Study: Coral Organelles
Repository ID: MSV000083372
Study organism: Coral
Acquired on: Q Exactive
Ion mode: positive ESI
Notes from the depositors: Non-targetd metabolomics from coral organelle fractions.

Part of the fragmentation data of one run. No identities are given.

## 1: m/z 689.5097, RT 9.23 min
above 30% of base peak at m/z 689.506; 602.477.
10-30% at m/z 436.288; 435.282; 360.034; 299.060; 190.900; 128.033.
below 10% at m/z 687.419; 686.458; 627.463; 373.268; 373.110; 373.070; 372.103; 359.024; 357.054; 355.074; 286.003; 283.013; 237.111; 226.065; 225.070; 224.065; 223.066; 216.060; 167.051; 123.045.

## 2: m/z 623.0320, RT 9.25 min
above 30% of base peak at m/z 623.033; 558.016; 540.006; 477.989.
10-30% at m/z 475.992; 455.986; 415.971; 413.977; 393.972; 331.954.
below 10% at m/z 559.018; 541.009; 457.982; 395.965; 391.975; 373.970; 353.958; 351.961; 333.951; 329.954; 311.945; 309.948; 290.926; 289.945; 287.949; 269.937; 204.972; 125.990.

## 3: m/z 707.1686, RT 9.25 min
above 30% of base peak at m/z 707.166.
10-30% at m/z 361.024; 359.028; 357.061; 355.066; 300.064; 223.064.
below 10% at m/z 607.426; 603.398; 551.333; 496.285; 433.106; 429.086; 373.096; 363.196; 362.030; 360.024; 356.068; 302.822; 301.063; 299.069; 287.003; 255.228; 227.203; 226.049; 225.049; 167.046; 142.937.

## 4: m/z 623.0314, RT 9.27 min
above 30% of base peak at m/z 623.032; 558.018; 540.006; 477.990.
10-30% at m/z 541.008; 475.993; 455.988; 415.974; 413.975; 393.971; 351.960; 331.954.
below 10% at m/z 478.995; 457.985; 373.966; 353.955; 352.941; 333.947; 329.958; 309.954; 291.939; 290.922; 289.945; 287.947; 269.940; 245.934; 204.974; 125.995.

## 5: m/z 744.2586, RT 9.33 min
above 30% of base peak at m/z 359.024; 299.060; 239.090; 167.054.
10-30% at m/z 416.039; 415.034; 360.030; 357.066; 344.986; 301.053; 300.061; 299.012; 285.006; 237.077; 225.044.
below 10% at m/z 430.090; 429.069; 362.030; 342.027; 340.978; 322.082; 240.091; 237.050; 223.062; 194.999; 181.071; 149.040; 147.064.

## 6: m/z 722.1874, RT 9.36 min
above 30% of base peak at m/z 722.180.
10-30% at m/z 430.083; 373.108; 373.085; 363.023; 361.025; 359.026; 357.072; 356.066; 301.055; 299.066; 287.011; 239.072; 238.076; 237.069; 227.043; 167.053.
below 10% at m/z 565.288; 374.102; 355.066; 299.023; 288.011; 285.008; 240.084; 224.068; 223.074; 168.055; 149.057.

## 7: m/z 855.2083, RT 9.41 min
above 30% of base peak at m/z 855.208.
10-30% at m/z 359.029; 357.067; 356.070; 355.067; 299.062.
below 10% at m/z 432.088; 431.087; 430.089; 429.088; 374.093; 373.094; 372.100; 371.101; 361.025; 360.026; 359.065; 358.068; 341.021; 301.061; 300.063; 287.007; 286.008; 285.009; 225.043; 224.067; 223.064; 167.055.

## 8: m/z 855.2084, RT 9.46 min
above 30% of base peak at m/z 855.208.
10-30% at m/z 359.027; 357.067; 356.069; 355.069; 299.062.
below 10% at m/z 432.089; 431.088; 430.089; 429.088; 373.096; 372.100; 371.098; 362.027; 361.025; 360.030; 358.066; 301.060; 300.062; 297.080; 287.004; 286.009; 285.008; 239.092; 225.047; 224.065; 223.065; 167.055.

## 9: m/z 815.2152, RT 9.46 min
above 30% of base peak at m/z 359.028; 356.071; 355.069; 299.061; 285.008; 239.094; 225.042; 167.056.
10-30% at m/z 418.992; 415.038; 360.028; 357.067; 344.978; 301.059; 300.062; 281.049; 240.098; 221.083; 149.047.
below 10% at m/z 429.086; 416.037; 373.078; 361.029; 341.018; 286.011; 266.998; 168.058; 147.067.

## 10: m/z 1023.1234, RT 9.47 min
above 30% of base peak at m/z 858.210; 857.212; 856.213; 855.211.
below 10% at m/z 1021.223; 939.661; 860.213; 859.183; 858.094; 857.027; 856.070; 855.511; 855.066; 608.971; 576.331; 543.406; 425.201; 352.797; 272.102; 248.885; 209.085; 190.904; 189.010; 173.106; 110.059.

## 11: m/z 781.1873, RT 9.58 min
above 30% of base peak at m/z 781.183; 359.030; 357.067; 356.070; 355.070; 300.064; 299.063; 285.009; 223.063.
10-30% at m/z 430.095; 429.081; 373.083; 371.100; 361.032; 360.024; 358.065; 341.014; 303.022; 301.054; 286.011; 281.055; 225.040; 224.067; 167.054.
below 10% at m/z 362.026; 297.082; 282.054; 149.044.

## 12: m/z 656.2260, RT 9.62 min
above 30% of base peak at m/z 237.078.
10-30% at m/z 239.075; 238.080.
below 10% at m/z 312.097; 311.094; 299.065; 265.095; 262.050; 240.078; 225.080; 225.040; 223.062; 207.039; 186.237; 181.073; 167.056; 123.119; 111.080; 101.062.
